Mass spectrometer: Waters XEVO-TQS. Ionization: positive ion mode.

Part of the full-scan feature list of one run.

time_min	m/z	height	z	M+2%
8.48	97.300	3.1e6	-	-
8.48	116.501	3.1e6	-	-
8.48	178.842	2.8e6	-	-
8.51	196.252	4.7e6	-	-
8.51	202.716	3.9e6	-	-
8.51	95.252	3.4e6	-	-
8.55	102.228	3.9e6	-	-
8.55	160.409	3.3e6	-	-
8.55	216.861	3.0e6	-	-
8.55	109.077	2.9e6	-	-
8.58	98.644	3.8e6	-	-
8.58	111.829	2.9e6	-	-
8.58	263.585	2.8e6	-	-
8.62	124.374	3.3e6	-	-
8.62	99.604	3.1e6	-	-
8.62	112.085	3.0e6	-	-
8.65	190.491	4.4e6	-	-
8.65	219.294	3.8e6	-	-
8.65	264.865	3.4e6	-	-
8.65	193.564	3.1e6	-	-
8.68	194.012	3.4e6	-	-
8.72	60.433	4.6e6	-	-
8.72	178.970	3.7e6	-	-
8.72	198.236	2.9e6	-	-
8.75	130.838	4.0e6	-	-
8.75	193.948	3.5e6	-	-
8.75	99.924	3.2e6	-	-
8.75	150.104	2.9e6	-	-
8.79	323.110	5.0e6	-	-
8.82	219.358	3.2e6	-	-
8.82	158.297	3.1e6	-	-
8.82	149.784	2.9e6	-	-
8.85	158.169	4.3e6	-	-
8.85	112.021	3.8e6	-	-
8.85	322.406	3.5e6	-	-
8.85	111.893	3.1e6	-	-
8.85	193.691	3.1e6	-	-
8.85	278.562	2.9e6	-	-
8.89	157.465	4.5e6	-	-
8.89	149.976	3.0e6	-	-
8.89	194.780	2.9e6	-	-
8.89	202.716	2.8e6	-	-
8.92	194.140	3.2e6	-	-
8.96	198.876	3.5e6	-	-
8.96	160.409	3.3e6	-	-
8.96	101.524	3.1e6	-	-
8.96	162.265	3.1e6	-	-
8.96	198.812	3.0e6	-	-
8.99	263.777	4.4e6	-	-
8.99	130.518	2.9e6	-	-
9.02	202.908	3.5e6	-	-
9.02	173.722	3.0e6	-	-
9.06	130.710	4.3e6	-	-
9.06	130.774	3.7e6	-	-
9.09	215.389	4.5e6	-	-
9.09	117.205	3.1e6	-	-
9.16	263.521	3.6e6	-	-
9.16	159.257	3.2e6	-	-
9.19	149.848	3.8e6	-	-
9.19	193.307	3.7e6	-	-
9.19	202.780	3.3e6	-	-
9.19	95.252	3.1e6	-	-
9.19	197.404	3.1e6	-	-
9.26	216.285	3.5e6	-	-
9.26	219.358	3.3e6	-	-
9.30	111.829	4.4e6	-	-
9.30	101.588	3.6e6	-	-
9.30	199.004	3.3e6	-	-
9.30	194.844	2.8e6	-	-
9.33	130.966	3.5e6	-	-
9.33	122.326	3.3e6	-	-
9.33	198.172	3.3e6	-	-
9.33	133.975	3.0e6	-	-
9.33	275.170	3.0e6	-	-
9.36	98.516	3.8e6	-	-
9.36	112.021	3.8e6	-	-
9.36	198.812	3.6e6	-	-
9.40	194.012	4.2e6	-	-
9.40	130.838	4.1e6	-	-
9.40	130.646	3.6e6	-	-
9.40	264.161	3.5e6	-	-
9.40	178.714	2.9e6	-	-
9.43	322.406	2.8e6	-	-
9.47	193.884	3.0e6	-	-
9.50	264.033	3.8e6	-	-
9.53	194.204	3.5e6	-	-
9.53	264.097	3.2e6	-	-
9.53	173.786	2.9e6	-	-
9.57	198.684	3.6e6	-	-
9.57	178.778	3.5e6	-	-
9.64	149.784	2.9e6	-	-
9.70	102.228	3.6e6	-	-
9.70	130.902	3.2e6	-	-
9.74	130.518	4.1e6	-	-
9.74	58.449	3.0e6	-	-
9.74	265.121	3.0e6	-	-
9.74	198.172	2.9e6	-	-
9.77	94.548	3.5e6	-	-
9.77	278.818	2.8e6	-	-
9.81	194.076	3.3e6	-	-
